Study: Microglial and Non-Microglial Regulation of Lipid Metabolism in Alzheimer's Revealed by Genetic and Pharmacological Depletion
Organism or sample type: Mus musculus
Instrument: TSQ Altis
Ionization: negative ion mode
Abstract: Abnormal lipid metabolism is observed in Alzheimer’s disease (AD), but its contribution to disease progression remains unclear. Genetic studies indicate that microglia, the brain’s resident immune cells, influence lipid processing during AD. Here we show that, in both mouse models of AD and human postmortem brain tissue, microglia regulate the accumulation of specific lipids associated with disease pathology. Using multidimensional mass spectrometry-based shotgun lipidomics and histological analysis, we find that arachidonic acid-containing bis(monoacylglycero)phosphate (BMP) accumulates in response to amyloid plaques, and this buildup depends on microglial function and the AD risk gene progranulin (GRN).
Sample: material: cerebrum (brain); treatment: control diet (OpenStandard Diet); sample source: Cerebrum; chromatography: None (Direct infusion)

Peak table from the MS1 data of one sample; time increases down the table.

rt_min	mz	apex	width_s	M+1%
0.12	894.2	5.8e4	6	-
0.12	912.8	5.7e4	5	-
0.12	902.4	5.6e4	3	-
0.12	948.0	5.6e4	6	-
0.12	802.3	5.4e4	3	-
0.12	597.5	5.4e4	5	-
0.12	783.3	5.1e4	5	-
0.12	915.8	4.9e4	14	-
0.12	995.4	4.5e4	5	-
0.13	812.5	2.3e5	4	24
0.13	818.5	1.7e5	2	-
0.13	500.4	1.3e5	6	-
0.13	643.5	9.5e4	9	-
0.13	909.6	6.7e4	5	-
0.13	957.6	4.9e4	5	-
0.13	633.8	4.1e4	5	-
0.13	593.3	3.9e4	5	-
0.13	649.8	8.2e4	5	62
0.13	922.6	7.4e4	6	-
0.13	866.5	7.0e4	8	-
0.13	669.3	6.7e4	8	-
0.13	525.8	6.4e4	3	-
0.13	782.1	5.4e4	10	-
0.13	655.9	5.3e4	8	-
0.13	612.0	5.2e4	5	-
0.13	828.0	3.9e4	4	-
0.13	897.2	3.8e4	5	-
0.13	940.9	3.3e4	7	-
0.14	656.8	8.2e4	8	-
0.14	944.8	6.5e4	2	-
0.14	941.8	6.5e4	12	-
0.14	978.6	6.3e4	4	-
0.14	993.6	6.1e4	7	-
0.14	509.2	5.9e4	3	-
0.14	635.5	5.4e4	2	-
0.14	852.0	5.3e4	3	-
0.14	978.0	4.9e4	7	-
0.14	924.1	3.9e4	4	-
0.15	800.3	9.1e4	6	-
0.15	587.6	9.1e4	9	-
